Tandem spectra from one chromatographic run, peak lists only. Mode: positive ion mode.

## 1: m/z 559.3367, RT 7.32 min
m/z | INTENSITY
----- | -----
242.2232 | 11
243.2195 | 3
272.2901 | 7
321.2627 | 4
355.0584 | 7
411.3124 | 3
439.3102 | 3
447.2907 | 4
457.1762 | 4
459.2025 | 5
471.2551 | 4
475.3395 | 6
487.2672 | 5
491.2233 | 11
501.4223 | 6
503.3450 | 5
523.4595 | 9
527.3367 | 4
540.4666 | 16
541.3869 | 100
542.4695 | 10
549.7549 | 3

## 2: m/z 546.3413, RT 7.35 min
m/z | INTENSITY
----- | -----
171.0826 | 5
335.2133 | 17
353.2146 | 100
483.3056 | 51
499.6830 | 3
501.2197 | 61
528.4308 | 5
529.3973 | 10

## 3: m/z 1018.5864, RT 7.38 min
m/z | INTENSITY
----- | -----
509.3411 | 6
562.5018 | 6
607.5042 | 4
686.8083 | 4
714.6965 | 14
726.5452 | 5
801.4919 | 5
894.9214 | 4
905.8413 | 5
916.6404 | 5
934.7410 | 13
935.8973 | 4
949.6897 | 4
950.7001 | 8
960.7821 | 10
972.7416 | 6
974.7383 | 11
982.6678 | 12
983.5418 | 5
986.7692 | 17
1000.7343 | 100
1001.6894 | 10

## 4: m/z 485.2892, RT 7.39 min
m/z | INTENSITY
----- | -----
105.1138 | 7
123.0711 | 7
133.0665 | 100
139.0277 | 5
147.0476 | 18
151.0459 | 5
153.0340 | 8
169.0530 | 18
171.0161 | 6
187.0346 | 11
279.1208 | 6
285.1856 | 6
303.2019 | 9
333.1954 | 17
335.1988 | 24
336.2084 | 10
337.2542 | 7
351.1623 | 44
417.3578 | 7
429.3080 | 6
449.3348 | 7
467.4018 | 74

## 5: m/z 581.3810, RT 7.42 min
m/z | INTENSITY
----- | -----
355.1358 | 4
373.2156 | 8
377.2325 | 6
383.2564 | 4
389.2059 | 7
411.2272 | 6
427.2882 | 6
441.2917 | 28
445.2814 | 13
457.2969 | 13
479.3380 | 8
495.3634 | 18
497.3342 | 6
511.3879 | 5
512.5211 | 8
513.3420 | 100
523.3765 | 4
525.3389 | 11
545.4169 | 12
562.6455 | 15
563.4109 | 72
564.8787 | 7

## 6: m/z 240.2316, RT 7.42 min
m/z | INTENSITY
----- | -----
72.1069 | 7
125.1290 | 14
134.0958 | 8
143.0995 | 16
170.1816 | 17
180.1828 | 18
180.9724 | 13
194.1625 | 19
198.1638 | 7
212.2231 | 31
222.0612 | 72
223.1004 | 32
230.9472 | 17
232.1759 | 17
233.0111 | 31
234.1817 | 16
235.0481 | 100
235.9450 | 24

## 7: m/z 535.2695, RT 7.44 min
m/z | INTENSITY
----- | -----
331.1904 | 5
341.2173 | 6
343.1895 | 16
399.2197 | 26
409.3782 | 8
411.1645 | 11
447.3369 | 6
449.2617 | 8
451.2521 | 5
463.2267 | 5
465.3223 | 9
466.2289 | 7
467.2346 | 85
477.3050 | 9
479.3550 | 14
489.4789 | 6
491.2909 | 6
499.5158 | 11
507.3689 | 9
516.4955 | 17
517.3963 | 100
518.3895 | 5

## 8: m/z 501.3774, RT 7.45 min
m/z | INTENSITY
----- | -----
335.3911 | 2
353.3212 | 25
371.2268 | 4
409.3654 | 89
427.3681 | 47
483.3853 | 100
484.1813 | 2

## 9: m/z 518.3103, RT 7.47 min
m/z | INTENSITY
----- | -----
290.2691 | 4
335.2193 | 3
353.1738 | 9
394.1517 | 4
415.2940 | 5
433.3356 | 9
449.3693 | 3
450.3585 | 9
455.3753 | 4
458.3471 | 6
462.3222 | 4
464.3212 | 3
465.0643 | 3
473.4478 | 5
474.3535 | 4
482.3938 | 15
483.3505 | 23
486.3151 | 3
490.4312 | 4
499.5628 | 12
500.3992 | 90
501.2973 | 100

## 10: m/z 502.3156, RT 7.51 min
m/z | INTENSITY
----- | -----
291.1907 | 2
353.3213 | 2
355.2994 | 3
409.3196 | 3
411.3485 | 13
429.2561 | 7
435.3311 | 4
440.4266 | 2
443.3795 | 3
447.2556 | 4
457.4167 | 3
467.4724 | 5
468.4261 | 2
485.3405 | 61
486.3131 | 100

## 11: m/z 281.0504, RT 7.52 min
m/z | INTENSITY
----- | -----
109.1281 | 5
123.1350 | 3
133.0639 | 4
135.1279 | 3
137.1193 | 3
141.1792 | 3
149.0847 | 4
161.1090 | 3
165.1565 | 3
171.1144 | 4
183.1984 | 6
189.2025 | 3
207.1444 | 3
209.1029 | 4
225.1495 | 19
235.2927 | 3
237.2058 | 5
245.1761 | 32
246.2245 | 9
253.1695 | 6
263.2659 | 100
264.2916 | 20

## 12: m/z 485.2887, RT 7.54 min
m/z | INTENSITY
----- | -----
105.1385 | 2
111.0887 | 3
123.0593 | 4
133.0402 | 100
139.0103 | 4
147.0254 | 12
151.0955 | 5
153.0255 | 4
165.0423 | 2
169.0365 | 17
187.0422 | 7
243.1396 | 5
279.0923 | 6
285.1170 | 5
303.1826 | 5
315.1398 | 4
333.1548 | 22
335.1780 | 13
351.1463 | 50
467.2791 | 8

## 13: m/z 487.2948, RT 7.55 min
m/z | INTENSITY
----- | -----
133.0378 | 100
134.0473 | 69
135.0947 | 15
147.0492 | 12
148.0951 | 10
153.0428 | 6
169.0366 | 12
170.0326 | 10
171.1007 | 6
187.0800 | 9
286.0893 | 6
304.2160 | 6
334.3089 | 15
335.1607 | 16
336.2163 | 12
337.1449 | 15
351.2062 | 16
352.1862 | 28
353.1897 | 34
451.3929 | 7
468.4403 | 33
469.3337 | 65

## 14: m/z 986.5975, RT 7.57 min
m/z | INTENSITY
----- | -----
485.2312 | 7
657.5695 | 8
673.7097 | 5
729.7056 | 5
801.6176 | 6
829.7507 | 7
872.1876 | 6
873.5826 | 9
883.7474 | 6
906.4724 | 5
914.7654 | 6
918.6937 | 15
927.8934 | 5
928.5908 | 14
940.9523 | 6
941.9801 | 7
950.3934 | 26
951.6024 | 29
958.6906 | 6
961.4359 | 7
968.6117 | 100
969.5994 | 61

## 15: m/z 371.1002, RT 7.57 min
m/z | INTENSITY
----- | -----
149.0445 | 8
179.0348 | 2
247.0957 | 5
266.9985 | 100
268.9776 | 3
281.0506 | 16
285.0088 | 80
299.0612 | 5
315.1586 | 4
339.0376 | 4
355.0692 | 42

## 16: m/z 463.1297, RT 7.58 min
m/z | INTENSITY
----- | -----
307.1640 | 2
323.2575 | 2
327.1599 | 6
329.1000 | 2
339.1320 | 4
353.1960 | 3
361.2134 | 6
375.1881 | 2
379.2636 | 4
393.2685 | 6
395.2729 | 4
403.3621 | 4
407.3260 | 8
417.3297 | 3
419.3365 | 3
421.3356 | 2
427.3635 | 14
435.2438 | 6
444.2784 | 14
445.2935 | 100
446.3049 | 7

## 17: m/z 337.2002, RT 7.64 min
m/z | INTENSITY
----- | -----
99.0538 | 4
111.1175 | 4
123.1293 | 2
127.1147 | 2
133.0292 | 100
149.0305 | 64
153.0421 | 14
171.0126 | 47
189.0390 | 99
201.0440 | 4
213.1671 | 3
217.0729 | 5
301.1612 | 6
319.1599 | 20

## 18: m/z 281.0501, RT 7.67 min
m/z | INTENSITY
----- | -----
113.0080 | 3
114.0853 | 4
119.0948 | 4
123.1650 | 5
125.0350 | 2
133.1051 | 8
147.1239 | 2
161.0592 | 13
162.1693 | 3
175.0460 | 7
189.0689 | 4
193.2443 | 2
195.1743 | 8
225.1174 | 12
235.2466 | 3
239.0945 | 2
245.2516 | 29
246.2052 | 14
262.1619 | 3
263.1878 | 100
264.2777 | 35
267.0873 | 2

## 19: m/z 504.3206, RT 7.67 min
m/z | INTENSITY
----- | -----
356.2646 | 6
430.2677 | 100
454.4121 | 15
469.4460 | 2
486.3240 | 21
487.3333 | 28

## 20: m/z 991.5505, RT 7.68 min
m/z | INTENSITY
----- | -----
93.0428 | 2
98.0205 | 3
99.0495 | 2
129.0543 | 3
201.1118 | 3
203.0658 | 2
211.0802 | 3
236.9355 | 3
419.1808 | 3
453.9709 | 3
477.7704 | 3
507.2700 | 100
536.6053 | 3
547.4260 | 3
669.8621 | 2
741.5629 | 3
745.7248 | 3
989.5734 | 3

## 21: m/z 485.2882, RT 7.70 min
m/z | INTENSITY
----- | -----
105.1257 | 2
111.0866 | 3
123.0880 | 3
133.0274 | 100
139.0085 | 5
147.0606 | 11
151.0189 | 4
153.0493 | 4
165.0678 | 3
169.0247 | 17
187.0155 | 7
243.1214 | 5
261.1064 | 2
279.0797 | 5
285.1009 | 4
303.2380 | 6
315.2105 | 4
333.1390 | 21
335.1931 | 11
351.1419 | 50
353.1933 | 2
467.2580 | 6

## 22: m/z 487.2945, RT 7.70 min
m/z | INTENSITY
----- | -----
133.0140 | 100
134.0109 | 70
135.0095 | 15
139.0502 | 6
147.0033 | 8
148.0055 | 7
153.0518 | 5
168.9995 | 11
170.0020 | 9
187.0539 | 5
188.0574 | 6
280.0587 | 5
286.1017 | 6
334.1675 | 12
335.1169 | 16
336.1414 | 8
337.1469 | 8
351.1485 | 8
352.1513 | 26
353.1264 | 32
468.3448 | 10
469.3297 | 19

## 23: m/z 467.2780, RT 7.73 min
m/z | INTENSITY
----- | -----
105.1133 | 2
133.0177 | 100
147.0581 | 8
153.1169 | 2
213.0555 | 6
231.0936 | 6
279.1784 | 5
281.1568 | 4
285.2206 | 3
303.1336 | 5
317.1988 | 3
319.1516 | 16
333.1596 | 18
449.3205 | 15

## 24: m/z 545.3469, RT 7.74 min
m/z | INTENSITY
----- | -----
351.1519 | 5
421.3057 | 7
425.3227 | 4
445.4443 | 6
459.3268 | 7
460.9230 | 5
471.1169 | 8
477.3757 | 22
485.2825 | 7
486.2843 | 19
487.3921 | 13
488.3590 | 27
489.3413 | 28
499.3449 | 8
500.5114 | 4
509.3564 | 13
510.3777 | 5
517.4149 | 11
526.5058 | 22
527.3914 | 100
528.3170 | 8
529.2623 | 4

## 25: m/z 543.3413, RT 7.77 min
m/z | INTENSITY
----- | -----
244.1217 | 2
256.3156 | 2
290.3550 | 5
297.0891 | 3
302.0997 | 2
327.0869 | 3
408.0006 | 2
431.3206 | 2
468.4408 | 6
469.2813 | 2
485.7250 | 11
486.4147 | 100
487.4446 | 32
499.6025 | 2
507.4024 | 5
524.5573 | 13
525.5011 | 14
529.0898 | 2
535.4058 | 3

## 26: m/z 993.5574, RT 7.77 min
m/z | INTENSITY
----- | -----
99.9194 | 17
128.1091 | 24
133.1009 | 100
147.0816 | 22
182.1171 | 21
282.7096 | 19
316.3566 | 18
363.4047 | 17
381.8478 | 19
464.3051 | 18
508.2768 | 44
509.2740 | 25
523.2421 | 30
580.7085 | 20
600.8246 | 22
668.7378 | 19
801.5143 | 25
865.9440 | 18
980.5013 | 20

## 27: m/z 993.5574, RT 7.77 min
m/z | INTENSITY
----- | -----
507.2455 | 71
508.2721 | 100
509.2811 | 69
523.2820 | 3
634.7146 | 3
828.5601 | 3
844.6293 | 4
845.5977 | 11
891.4891 | 4
921.6938 | 3
922.5373 | 3
924.7211 | 3
925.5812 | 9
935.5698 | 5
949.7856 | 3
957.5444 | 15
958.6979 | 15
960.5089 | 3
961.6207 | 5
974.6795 | 15
975.6126 | 75
976.6015 | 45

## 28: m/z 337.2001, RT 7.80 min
m/z | INTENSITY
----- | -----
85.1192 | 3
99.0944 | 5
111.1355 | 4
125.1121 | 2
127.1112 | 3
133.0687 | 100
141.0831 | 2
149.0331 | 72
153.0473 | 10
171.0363 | 63
185.1075 | 3
189.0713 | 97
201.1463 | 3
203.0060 | 3
217.0865 | 5
301.2243 | 4
319.2813 | 16

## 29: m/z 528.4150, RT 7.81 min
m/z | INTENSITY
----- | -----
139.0604 | 3
149.1249 | 3
150.1483 | 2
151.0697 | 3
167.1563 | 4
168.0648 | 2
195.0530 | 39
196.0782 | 33
197.0696 | 10
254.1999 | 3
281.1146 | 42
282.1080 | 58
283.1039 | 28
358.2866 | 4
359.2307 | 11
360.1848 | 5
479.4339 | 4
480.4351 | 6
484.4168 | 3
509.4729 | 2
510.4734 | 6
528.4166 | 100

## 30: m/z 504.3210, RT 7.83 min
m/z | INTENSITY
----- | -----
290.2881 | 3
356.3996 | 5
361.2362 | 2
363.3850 | 4
430.3818 | 28
436.3212 | 5
441.3437 | 4
443.5171 | 2
444.5392 | 3
446.3922 | 3
448.3630 | 4
454.3820 | 4
458.4239 | 2
459.5330 | 4
468.4766 | 4
469.3773 | 13
476.3114 | 3
482.3851 | 3
486.4490 | 72
487.3430 | 100
488.2479 | 2
495.3341 | 4

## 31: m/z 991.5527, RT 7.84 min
m/z | INTENSITY
----- | -----
101.0591 | 30
111.0436 | 97
129.0544 | 87
183.1010 | 28
197.1168 | 23
201.1118 | 98
215.1277 | 84
216.1317 | 24
311.2320 | 34
312.2367 | 20
327.2525 | 26
328.2542 | 17
341.2674 | 47
410.3008 | 100
411.3044 | 61
415.2341 | 57
416.2366 | 56
507.2682 | 75
509.3681 | 37
510.3688 | 32
594.4186 | 21
595.4227 | 27

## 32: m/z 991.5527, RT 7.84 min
m/z | INTENSITY
----- | -----
507.2892 | 100
616.4664 | 4
629.4604 | 4
630.4172 | 7
756.5749 | 4
758.6044 | 3
792.6150 | 9
793.6813 | 19
829.9285 | 5
830.6220 | 9
843.3823 | 3
884.5988 | 5
892.6633 | 8
901.7985 | 3
902.5959 | 7
923.5613 | 4
947.6317 | 3
955.8306 | 5
956.6862 | 39
972.8056 | 4
973.7180 | 28
974.6622 | 12

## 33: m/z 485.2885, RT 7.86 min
m/z | INTENSITY
----- | -----
111.1146 | 3
123.1135 | 3
133.0251 | 100
139.0070 | 6
147.0542 | 13
151.0460 | 5
153.0788 | 4
165.0360 | 2
169.0335 | 17
187.0427 | 8
243.0858 | 4
261.1466 | 2
279.1316 | 7
285.1277 | 4
303.1902 | 6
315.1819 | 4
333.1634 | 23
335.1628 | 12
351.1908 | 53
467.2467 | 9

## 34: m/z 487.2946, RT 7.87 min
m/z | INTENSITY
----- | -----
123.1586 | 5
133.0464 | 100
134.0550 | 70
135.0698 | 12
139.0296 | 6
147.1295 | 11
148.0832 | 9
151.0899 | 6
153.1518 | 6
169.0952 | 15
170.0669 | 10
187.0188 | 7
334.1931 | 15
335.1431 | 16
336.1924 | 12
337.2901 | 11
351.2019 | 8
352.1884 | 29
353.2257 | 37
468.4236 | 19
469.4019 | 42
470.4188 | 15

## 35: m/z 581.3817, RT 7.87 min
m/z | INTENSITY
----- | -----
217.0992 | 4
251.0756 | 6
373.2394 | 5
377.2380 | 5
389.2288 | 7
427.2846 | 4
431.2628 | 5
441.3213 | 19
445.3164 | 12
457.2957 | 13
479.3457 | 7
495.3858 | 15
497.3767 | 5
509.4046 | 4
511.3747 | 4
512.5988 | 7
513.3959 | 100
525.3005 | 11
545.4611 | 8
562.4385 | 7
563.4113 | 46
581.3840 | 6

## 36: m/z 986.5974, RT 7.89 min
m/z | INTENSITY
----- | -----
630.4683 | 7
662.4169 | 7
771.3973 | 6
773.7402 | 7
816.4199 | 7
843.4645 | 12
865.7190 | 8
867.7772 | 10
884.2980 | 8
898.6103 | 6
912.9477 | 8
914.9612 | 12
918.6802 | 13
924.8415 | 6
942.6727 | 7
943.6384 | 9
949.6063 | 7
951.6612 | 12
958.9962 | 7
967.0599 | 9
968.6722 | 100
969.6683 | 51

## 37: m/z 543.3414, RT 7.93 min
m/z | INTENSITY
----- | -----
369.3086 | 5
381.2080 | 3
399.2867 | 3
419.2232 | 4
421.2637 | 3
444.3255 | 4
468.4470 | 5
469.3895 | 8
475.3434 | 6
478.0124 | 3
483.4656 | 4
485.3771 | 15
486.4277 | 56
487.4770 | 27
494.8661 | 3
497.3732 | 4
499.3573 | 3
507.5400 | 13
508.4334 | 4
524.5261 | 14
525.4033 | 100
526.4740 | 16

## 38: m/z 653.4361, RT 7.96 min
m/z | INTENSITY
----- | -----
199.1935 | 6
397.2734 | 35
407.1613 | 3
427.3288 | 5
499.5148 | 10
501.3033 | 4
506.3630 | 14
517.3588 | 6
527.4879 | 3
539.3892 | 5
549.3892 | 4
551.3969 | 4
565.4343 | 3
577.5392 | 12
585.4058 | 32
595.4166 | 100
597.3763 | 13
617.4486 | 13
625.4863 | 9
634.7867 | 15
635.4672 | 82
636.3271 | 9

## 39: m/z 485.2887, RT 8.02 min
m/z | INTENSITY
----- | -----
111.0515 | 2
123.0210 | 3
133.0345 | 100
138.9532 | 4
146.9635 | 12
150.9713 | 4
153.0194 | 3
165.0390 | 3
168.9781 | 16
187.0644 | 8
243.1398 | 4
279.1238 | 5
285.1615 | 3
303.1109 | 5
314.9859 | 4
333.1224 | 19
335.1978 | 10
351.0927 | 53
353.2372 | 2
417.3738 | 4
449.2773 | 3
467.3121 | 15

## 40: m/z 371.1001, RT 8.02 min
m/z | INTENSITY
----- | -----
147.0803 | 3
149.0445 | 7
266.9984 | 100
268.9775 | 4
281.0504 | 12
285.0088 | 79
299.0612 | 3
315.1590 | 3
339.0382 | 5
355.0691 | 92

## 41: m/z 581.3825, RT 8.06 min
m/z | INTENSITY
----- | -----
147.1167 | 2
239.0469 | 3
291.1589 | 2
295.1091 | 2
307.1537 | 2
309.1328 | 2
337.0232 | 14
355.1899 | 2
371.1852 | 2
373.2005 | 4
389.1953 | 9
393.0858 | 30
439.2477 | 2
457.2583 | 4
469.1175 | 13
513.3215 | 4
525.1800 | 100
526.1826 | 3

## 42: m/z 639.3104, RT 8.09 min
m/z | INTENSITY
----- | -----
394.0890 | 4
395.0913 | 3
526.1827 | 10
527.1856 | 22
582.2451 | 22
583.2481 | 100
639.3104 | 27

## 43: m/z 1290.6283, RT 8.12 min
m/z | INTENSITY
----- | -----
677.2414 | 12
692.5191 | 13
719.6204 | 12
753.6434 | 13
792.4942 | 15
808.5945 | 17
951.4813 | 12
1045.1458 | 22
1092.7965 | 12
1125.7721 | 15
1130.9137 | 12
1163.1938 | 15
1174.5868 | 29
1177.0229 | 16
1245.8624 | 15
1246.8892 | 18
1254.7701 | 17
1258.3348 | 28
1272.2788 | 53
1272.9766 | 100
1273.8558 | 19
1281.7996 | 14

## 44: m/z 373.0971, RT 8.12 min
m/z | INTENSITY
----- | -----
100.0477 | 3
109.1005 | 4
149.0452 | 5
217.0852 | 16
235.0958 | 33
266.9987 | 23
267.9994 | 16
268.9957 | 100
281.0506 | 3
283.0470 | 20
285.0090 | 21
286.0098 | 14
287.0060 | 85
289.1441 | 4
301.0600 | 6
317.1367 | 8
338.8862 | 3
341.0341 | 6
353.2577 | 2
355.1900 | 17
357.0667 | 52

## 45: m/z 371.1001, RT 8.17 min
m/z | INTENSITY
----- | -----
149.0444 | 6
247.0955 | 2
266.9986 | 100
268.9778 | 3
281.0503 | 12
285.0089 | 81
299.0615 | 3
315.1588 | 2
339.0365 | 2
355.0692 | 96

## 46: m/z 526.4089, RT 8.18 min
m/z | INTENSITY
----- | -----
115.0950 | 3
139.0446 | 4
149.1454 | 4
151.0833 | 3
167.0611 | 7
195.0508 | 52
256.1929 | 5
281.0765 | 87
290.1892 | 5
358.2069 | 13
458.3339 | 2
469.0573 | 20
470.1106 | 100
471.1259 | 7
478.4054 | 8
481.4836 | 2
482.3600 | 6
490.5735 | 2
507.5019 | 4
508.4174 | 30
509.4060 | 38

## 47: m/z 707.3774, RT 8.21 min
m/z | INTENSITY
----- | -----
463.3911 | 3
499.2371 | 6
513.2170 | 3
555.2794 | 9
567.3867 | 11
571.2961 | 16
581.3059 | 10
583.2850 | 14
593.6130 | 3
594.4714 | 9
605.2966 | 20
619.3302 | 19
621.3387 | 6
623.3454 | 7
637.3773 | 7
639.2802 | 100
649.4680 | 4
651.2813 | 20
671.4323 | 4
688.6301 | 9
689.4506 | 49

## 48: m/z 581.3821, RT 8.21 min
m/z | INTENSITY
----- | -----
147.1166 | 4
239.0463 | 4
289.1426 | 2
291.1585 | 4
295.1087 | 3
307.1533 | 4
309.1331 | 3
337.0229 | 18
355.1891 | 3
371.1846 | 2
373.2001 | 4
389.1948 | 8
393.0854 | 37
439.2469 | 2
457.2578 | 4
469.1168 | 15
513.3204 | 4
525.1793 | 100

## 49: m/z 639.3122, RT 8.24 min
m/z | INTENSITY
----- | -----
279.1219 | 2
293.1379 | 3
337.0225 | 3
338.0256 | 3
339.0286 | 2
393.0864 | 4
394.0884 | 7
395.0911 | 7
444.4037 | 4
471.1216 | 3
488.4311 | 3
526.1827 | 15
527.1854 | 32
582.2443 | 20
583.2478 | 100
639.3119 | 14

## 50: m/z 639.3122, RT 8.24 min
m/z | INTENSITY
----- | -----
513.3151 | 2
527.2499 | 3
555.1699 | 3
571.3190 | 8
581.4832 | 7
582.3389 | 24
583.2498 | 100
620.6633 | 2
621.4261 | 10

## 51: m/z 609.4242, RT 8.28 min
m/z | INTENSITY
----- | -----
465.3126 | 10
483.3085 | 4
496.4014 | 10
533.3387 | 11
541.3506 | 4
551.3242 | 100
553.4066 | 2
573.4185 | 4
590.5289 | 4
591.4476 | 24
609.4191 | 8

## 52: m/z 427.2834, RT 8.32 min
m/z | INTENSITY
----- | -----
285.2223 | 3
301.1726 | 3
303.0940 | 100
343.2134 | 2
357.1973 | 12
359.1601 | 28
371.1810 | 19
381.3025 | 6
383.3748 | 2
391.2870 | 9
409.2607 | 52
410.3137 | 2

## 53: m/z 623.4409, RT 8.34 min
m/z | INTENSITY
----- | -----
289.1522 | 2
479.4024 | 7
487.3162 | 2
497.2973 | 3
547.3494 | 55
553.2343 | 2
554.5071 | 3
555.4688 | 8
563.6744 | 2
565.3724 | 100
566.1288 | 4
567.3297 | 3
587.4362 | 3
605.4133 | 34

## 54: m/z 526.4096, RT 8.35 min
m/z | INTENSITY
----- | -----
115.0691 | 4
149.0975 | 4
167.1075 | 12
195.0401 | 52
225.1396 | 4
256.2767 | 4
281.0908 | 90
290.2053 | 9
358.1678 | 14
458.3240 | 8
466.3652 | 3
468.3484 | 5
470.1373 | 13
478.4809 | 6
481.3810 | 3
482.4642 | 6
490.4215 | 7
491.4157 | 3
507.4347 | 5
508.3898 | 62
509.3797 | 27
526.4056 | 100

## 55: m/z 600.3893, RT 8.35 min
m/z | INTENSITY
----- | -----
243.1577 | 7
261.1439 | 12
391.4070 | 6
409.2078 | 24
427.2830 | 8
433.3770 | 7
459.3387 | 11
477.4037 | 18
496.6868 | 7
497.3305 | 49
498.4792 | 6
513.5108 | 6
514.4973 | 13
515.3273 | 93
531.4229 | 7
532.4553 | 21
547.3550 | 9
564.5955 | 17
565.4200 | 57
581.5080 | 19
582.4842 | 100
583.4019 | 48

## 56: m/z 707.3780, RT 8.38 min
m/z | INTENSITY
----- | -----
463.3557 | 6
499.3052 | 6
555.2355 | 8
567.2910 | 13
571.2446 | 19
581.2589 | 10
583.2125 | 20
593.4342 | 4
594.4637 | 14
605.3246 | 22
619.4440 | 17
621.3609 | 8
623.3167 | 9
637.3704 | 6
638.6313 | 15
639.3506 | 100
649.4503 | 10
651.2711 | 27
671.4797 | 9
688.6402 | 21
689.4656 | 77
690.3989 | 5

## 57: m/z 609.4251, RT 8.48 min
m/z | INTENSITY
----- | -----
465.2861 | 8
483.2431 | 2
496.4015 | 4
533.3981 | 4
541.3433 | 3
551.3091 | 100
551.9637 | 4
573.4252 | 2
590.6100 | 4
591.4456 | 19

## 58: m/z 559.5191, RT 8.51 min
m/z | INTENSITY
----- | -----
245.1854 | 10
263.1707 | 13
280.2022 | 100
355.1409 | 2
491.3253 | 5
501.3546 | 3
503.1745 | 5
523.3806 | 4
540.4855 | 2
541.3972 | 24
542.3983 | 3

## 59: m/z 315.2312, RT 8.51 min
m/z | INTENSITY
----- | -----
125.0149 | 15
145.1193 | 10
149.0556 | 23
173.1365 | 12
185.1139 | 14
187.0439 | 17
189.0620 | 12
191.0610 | 100
199.1299 | 20
213.1478 | 11
217.1085 | 11
219.1409 | 50
227.1554 | 19
231.0681 | 35
233.1422 | 11
241.1227 | 81
245.0959 | 45
259.1302 | 29
269.2170 | 16
283.2178 | 15
296.2346 | 44
297.1746 | 68

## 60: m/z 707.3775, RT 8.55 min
m/z | INTENSITY
----- | -----
463.3416 | 22
499.2231 | 6
555.3007 | 10
567.3063 | 16
571.2783 | 30
576.5052 | 9
581.2734 | 11
583.2445 | 15
594.4726 | 31
605.3531 | 28
619.3496 | 20
621.2932 | 7
623.3204 | 11
637.4047 | 7
638.5249 | 12
639.3427 | 100
649.4664 | 9
651.2740 | 24
671.4824 | 7
688.7554 | 28
689.4666 | 67
690.3182 | 5

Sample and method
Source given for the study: soil microbial community
Acquired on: LTQ Orbitrap Velos Pro
Study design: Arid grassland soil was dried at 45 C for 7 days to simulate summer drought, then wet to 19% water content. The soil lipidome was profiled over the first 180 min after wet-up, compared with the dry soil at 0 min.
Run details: method: LC-MS/MS positive mode, reversed-phase lipidomics; time: 0 min after wet-up; material: arid grassland soil; treatment: dry soil, no rewetting
Data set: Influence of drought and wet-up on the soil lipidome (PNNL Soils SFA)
